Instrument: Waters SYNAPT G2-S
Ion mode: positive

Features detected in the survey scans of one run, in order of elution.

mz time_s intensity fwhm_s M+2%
136.062 402 3.0e2 3 -
610.635 402 2.9e2 2 -
172.944 402 2.5e2 4 -
415.252 403 5.1e2 1 -
128.955 403 2.5e2 4 -
428.034 403 3.5e2 1 -
433.282 403 2.2e2 1 -
384.565 403 2.5e2 4 -
768.116 403 3.0e2 2 -
161.096 403 2.6e2 1 -
126.024 403 2.6e2 1 -
341.089 404 3.2e2 2 -
183.114 404 4.2e2 1 -
768.125 405 2.7e2 2 -
341.095 405 4.2e2 3 -
256.965 405 5.3e2 7 -
82.998 405 4.6e2 3 -
419.102 406 3.7e2 2 -
443.584 406 2.5e2 2 -
170.129 407 2.9e2 3 -
182.191 407 2.7e2 2 -
341.091 407 3.6e2 7 -
432.277 407 3.5e2 2 -
415.259 407 2.6e2 3 -
398.120 407 2.4e2 3 -
371.223 407 2.3e2 3 -
384.564 408 3.4e2 1 -
172.943 408 2.3e2 6 -
415.254 408 2.7e2 4 -
432.281 409 2.9e2 1 -
128.954 409 2.9e2 5 -
768.116 410 3.1e2 1 -
768.120 412 3.1e2 3 -
136.062 412 3.2e2 5 -
187.147 413 2.7e2 1 -
124.025 413 5.5e2 14 -
428.034 413 3.5e2 4 -
384.565 414 4.8e2 1 -
183.113 414 3.6e2 2 -
214.954 415 3.4e2 5 -
136.062 415 5.7e2 2 -
149.023 415 2.5e2 4 -
275.051 416 3.0e2 2 -
768.127 416 3.3e2 3 -
139.123 416 2.5e2 2 -
182.191 417 2.6e2 4 -
124.025 418 5.6e2 13 -
432.280 418 3.8e2 2 -
157.976 418 2.8e2 1 -
768.112 418 2.6e2 2 -
476.301 418 4.1e2 2 -
459.281 419 3.4e2 3 -
275.049 419 2.5e2 1 -
428.037 419 5.0e2 3 -
768.124 419 3.3e2 4 -
397.118 420 2.3e2 2 -
256.964 421 5.1e2 4 -
150.114 421 2.5e2 2 -
384.565 421 3.5e2 1 -
275.048 422 2.9e2 3 -
194.116 422 4.8e2 2 -
432.282 422 3.5e2 2 -
415.252 422 3.1e2 4 -
111.092 423 4.2e2 2 -
150.113 423 3.1e2 2 -
171.149 423 3.8e2 3 -
476.311 425 3.3e2 5 -
275.047 425 2.5e2 2 -
275.050 426 2.2e2 3 -
149.024 426 2.2e2 3 -
99.979 426 3.1e2 1 -
82.998 426 4.1e2 4 -
384.566 427 2.2e2 1 -
128.954 428 3.4e2 5 -
102.968 428 2.9e2 4 -
182.189 428 2.2e2 2 -
280.100 428 4.7e2 1 -
338.968 428 2.3e2 3 -
182.191 429 2.2e2 4 -
214.953 430 2.7e2 3 -
476.309 431 3.6e2 2 -
124.025 431 5.8e2 5 -
275.049 431 2.5e2 4 -
565.363 431 2.7e2 1 -
428.033 432 4.0e2 3 -
182.191 432 3.2e2 1 -
428.036 433 5.0e2 2 -
187.125 435 2.5e2 2 -
140.002 436 5.7e2 2 -
608.387 439 5.2e2 4 -
413.265 439 2.3e2 4 -
136.062 439 3.5e2 2 -
768.114 439 2.6e2 2 -
170.129 439 2.3e2 6 -
520.332 440 3.8e2 5 -
564.353 440 2.9e2 3 -
82.998 441 3.2e2 7 -
355.128 442 2.9e2 4 -
608.377 442 2.8e2 1 -
564.359 442 3.6e2 2 -
768.123 443 3.4e2 2 -
183.113 443 3.5e2 4 -
171.149 444 3.8e2 2 -
182.190 445 3.6e2 5 -
652.415 445 3.9e2 3 -
455.228 445 2.6e2 1 -
214.956 446 2.2e2 1 -
384.564 446 3.0e2 2 -
652.409 446 4.9e2 6 -
455.222 447 3.6e2 1 -
199.181 447 2.9e2 1 -
608.379 447 2.4e2 1 -
564.357 447 4.2e2 1 -
608.385 447 4.2e2 9 -
187.145 447 2.2e2 2 -
150.112 447 3.3e2 3 -
696.435 448 3.9e2 7 -
652.401 448 3.6e2 2 -
183.112 448 2.3e2 3 -
128.953 448 3.6e2 2 -
205.099 448 2.2e2 1 -
317.151 449 5.4e2 3 -
373.117 449 4.5e2 3 -
696.428 449 3.1e2 3 -
393.214 449 2.8e2 2 -
158.011 450 2.3e2 3 -
226.193 452 2.9e2 2 -
975.489 452 2.4e2 2 -
214.954 452 2.2e2 6 -
755.612 453 2.3e2 2 -
1000.484 453 2.7e2 5 -
1001.155 453 5.3e2 1 -
1000.495 454 2.2e2 2 -
740.459 454 4.1e2 3 -
182.192 454 4.7e2 2 -
183.112 454 2.8e2 1 -
240.986 454 2.3e2 2 -
384.560 455 2.4e2 2 -
150.113 455 3.1e2 4 -
273.169 455 2.4e2 1 -
1000.813 455 4.0e2 4 -
136.062 455 3.0e2 4 -
226.193 455 2.2e2 2 -
111.092 455 3.8e2 2 -
194.119 456 5.3e2 2 -
428.035 456 4.9e2 9 -
384.565 456 2.4e2 2 -
280.092 457 3.4e2 2 -
197.128 457 2.6e2 1 -
784.488 457 3.1e2 4 -
171.149 458 2.6e2 4 -
124.026 458 4.4e2 2 -
199.182 458 2.6e2 2 -
592.354 458 2.2e2 2 -
696.442 459 2.4e2 1 -
128.954 459 4.2e2 2 -
236.169 459 2.5e2 3 -
652.406 459 2.4e2 3 -
140.003 460 5.5e2 1 -
150.113 461 3.0e2 1 -
768.123 461 4.1e2 7 -
280.101 461 3.3e2 4 -
1061.532 462 2.6e2 4 -
171.150 463 2.4e2 2 -
187.146 463 2.2e2 5 -
384.564 465 2.9e2 1 -
124.087 466 2.7e2 3 -
256.966 466 5.6e2 4 -
226.180 466 5.5e2 5 -
208.169 466 3.5e2 5 -
136.062 466 3.3e2 5 -
183.196 466 2.8e2 3 -
413.197 466 2.2e2 2 -
183.113 466 3.5e2 5 -
256.965 467 5.1e2 9 -
357.146 468 4.2e2 7 -
187.146 469 3.6e2 3 -
759.224 469 2.5e2 3 -
157.976 470 2.8e2 2 -
197.129 470 2.5e2 3 -
171.148 470 3.9e2 2 -
136.063 471 2.7e2 3 -
100.112 472 4.3e2 6 -
111.092 472 2.4e2 3 -
252.196 473 5.0e2 4 -
269.222 473 4.4e2 6 -
308.230 473 3.9e2 7 -
249.193 473 3.3e2 3 -
1076.314 473 4.8e2 1 -
227.213 474 3.1e2 2 -
183.112 474 3.5e2 2 -
128.954 474 3.3e2 4 -
384.564 475 2.7e2 6 -
183.113 476 3.3e2 7 -
111.092 476 2.7e2 5 -
171.150 476 2.5e2 5 -
149.024 476 2.5e2 7 -
150.114 476 3.4e2 3 -
394.304 477 2.8e2 7 -
194.118 479 4.5e2 6 -
82.998 479 2.6e2 2 -
269.221 480 2.7e2 3 -
287.232 482 3.1e2 3 -
994.495 483 3.4e2 3 -
128.954 483 3.1e2 2 -
194.118 483 4.5e2 13 -
269.224 484 2.7e2 3 -
252.196 484 3.5e2 3 -
325.188 485 3.7e2 5 -
269.221 485 3.6e2 4 -
256.964 486 3.3e2 3 -
236.167 486 5.0e2 3 -
111.092 487 2.6e2 2 -
768.121 488 4.6e2 7 -
367.206 489 2.8e2 1 -
269.223 490 2.9e2 3 -
308.231 490 2.7e2 2 -
384.564 491 5.1e2 6 -
626.323 493 3.6e2 3 -
309.215 494 3.9e2 5 -
82.998 494 3.1e2 1 -
199.181 495 4.5e2 5 -
124.025 498 4.6e2 2 -
1055.693 499 3.6e2 1 -
768.122 500 4.7e2 7 -
269.223 500 3.7e2 3 -
399.217 500 5.6e2 6 -
256.965 501 4.5e2 1 -
252.196 503 3.9e2 5 -
184.170 505 5.5e2 11 -
399.216 505 4.7e2 3 -
183.194 509 5.1e2 16 -
210.185 509 4.6e2 4 -
428.036 517 4.5e2 3 -
236.169 519 5.4e2 3 -
140.002 519 5.1e2 10 -
428.036 521 4.3e2 7 -
431.277 522 4.4e2 4 -
399.218 528 5.6e2 4 -
768.122 530 5.5e2 5 -
384.565 532 5.1e2 7 -
510.685 544 4.3e2 2 -
124.024 547 4.1e2 3 -
140.002 550 5.3e2 8 -
1020.366 551 4.3e2 1 -
910.813 554 5.1e2 3 -
399.217 556 5.8e2 11 -
609.323 557 4.3e2 4 -
609.323 559 5.6e2 4 -
946.545 561 5.4e2 1 -
140.002 563 5.2e2 29 -
511.190 565 5.2e2 4 -
124.024 566 3.7e2 3 -
399.217 567 4.6e2 3 -
337.244 568 3.9e2 2 -
508.002 573 4.0e2 4 -
399.217 573 5.2e2 6 -
194.118 573 3.4e2 2 -
769.123 573 4.8e2 4 -
1021.368 576 5.5e2 8 -
399.217 578 4.6e2 11 -
240.232 580 4.7e2 2 -
951.291 581 5.7e2 11 -
111.092 582 3.9e2 2 -
368.261 582 3.4e2 8 -
343.229 583 3.0e2 2 -
111.092 583 2.8e2 4 -
124.025 584 3.2e2 5 -
136.062 584 3.2e2 4 -
808.050 584 4.6e2 2 -
511.689 584 3.8e2 4 -
629.547 587 2.9e2 5 -
136.061 589 3.0e2 2 -
513.237 590 5.7e2 5 -
194.118 590 3.2e2 6 -
124.025 590 3.3e2 4 -
327.234 591 2.6e2 4 -
307.272 591 5.6e2 13 -
327.231 593 2.7e2 1 -
136.062 593 3.4e2 3 -
1042.344 594 2.7e2 2 -
124.024 594 2.5e2 2 -
629.551 594 3.9e2 4 -
171.150 595 3.5e2 9 -
170.129 596 2.9e2 4 -
508.000 596 2.6e2 3 -
343.229 596 3.2e2 2 -
643.571 596 2.8e2 2 -
124.025 596 3.9e2 4 -
511.681 596 3.0e2 2 -
194.117 597 2.6e2 3 -
171.147 597 2.4e2 3 -
323.266 597 3.8e2 7 -
951.283 597 2.5e2 3 -
385.240 598 4.9e2 2 -
136.062 598 3.3e2 3 -
708.570 598 2.4e2 6 -
476.149 601 4.7e2 8 -
383.222 602 5.4e2 7 -
367.285 602 3.4e2 4 -
194.118 603 4.9e2 3 -
183.114 603 2.7e2 1 -
187.144 603 3.8e2 6 -
707.562 603 3.9e2 13 -
343.228 604 3.8e2 9 -
226.216 605 4.3e2 13 -
302.293 605 3.6e2 3 -
367.283 606 5.0e2 6 -
150.112 606 2.6e2 2 -
307.272 606 3.0e2 7 -
951.290 606 3.6e2 6 -
385.064 607 4.9e2 4 -
194.117 607 4.4e2 4 -
136.062 608 3.8e2 2 -
272.257 608 4.1e2 4 -
128.954 608 3.2e2 1 -
385.237 608 4.5e2 7 -
149.023 611 2.6e2 5 -
124.025 611 3.4e2 9 -
399.218 611 2.3e2 4 -
383.255 611 3.9e2 5 -
345.301 611 3.1e2 4 -
629.541 612 4.6e2 5 -
369.245 612 3.3e2 5 -
226.217 612 3.0e2 7 -
187.145 612 2.3e2 12 -
259.255 612 3.0e2 6 -
383.222 612 3.2e2 10 -
769.122 612 3.9e2 20 -
790.104 613 4.0e2 4 -
279.232 613 3.6e2 5 -
327.233 613 3.9e2 9 -
707.564 613 3.5e2 10 -
346.281 613 2.4e2 3 -
1042.347 613 4.4e2 6 -
194.117 613 4.2e2 5 -
411.303 613 3.2e2 4 -
508.004 615 2.9e2 5 -
490.664 616 2.6e2 6 -
183.193 617 3.9e2 3 -
341.096 617 2.4e2 5 -
979.318 617 4.7e2 5 -
82.998 617 2.9e2 7 -
242.237 618 3.1e2 2 -
521.677 618 2.5e2 4 -
385.065 618 4.0e2 12 -
345.278 618 3.8e2 3 -
307.270 618 3.5e2 10 -
327.239 618 2.5e2 4 -
262.215 618 2.3e2 5 -
284.331 619 3.6e2 5 -
950.288 620 4.1e2 3 -
170.129 620 2.9e2 11 -
475.649 621 2.8e2 3 -
517.692 621 4.7e2 4 -
630.560 621 2.3e2 3 -
226.217 621 2.9e2 7 -
281.247 622 3.1e2 5 -
707.565 622 5.6e2 2 -
329.251 622 3.5e2 22 -
345.244 622 3.0e2 2 -
1022.383 622 3.2e2 1 -
385.240 622 4.0e2 2 -
512.187 622 2.4e2 4 -
978.318 622 4.8e2 3 -
529.659 622 2.9e2 6 -
1042.348 623 3.2e2 2 -
521.678 623 2.7e2 2 -
194.117 623 3.3e2 8 -
376.260 623 2.5e2 3 -
345.275 623 2.6e2 6 -
503.679 623 2.3e2 1 -
508.002 623 4.6e2 2 -
411.300 623 2.5e2 3 -
345.245 624 2.8e2 3 -
295.226 624 2.7e2 2 -
1022.365 624 4.0e2 7 -
150.112 624 3.8e2 3 -
187.144 624 2.9e2 6 -
515.680 624 2.7e2 1 -
1005.342 624 4.8e2 7 -
385.237 624 4.4e2 1 -
385.060 625 4.3e2 1 -
475.645 625 2.5e2 2 -
1042.335 625 2.4e2 6 -
383.225 626 2.3e2 6 -
1026.315 626 2.3e2 2 -
194.119 626 4.9e2 2 -
140.002 626 4.8e2 3 -
950.284 626 2.8e2 4 -
1022.380 626 3.4e2 3 -
341.094 627 2.6e2 3 -
281.247 627 3.6e2 4 -
183.194 627 2.9e2 5 -
124.087 627 2.3e2 6 -
150.113 627 2.2e2 5 -
529.660 627 3.0e2 5 -
790.106 627 2.4e2 4 -
770.122 627 2.4e2 5 -
630.548 629 3.7e2 9 -
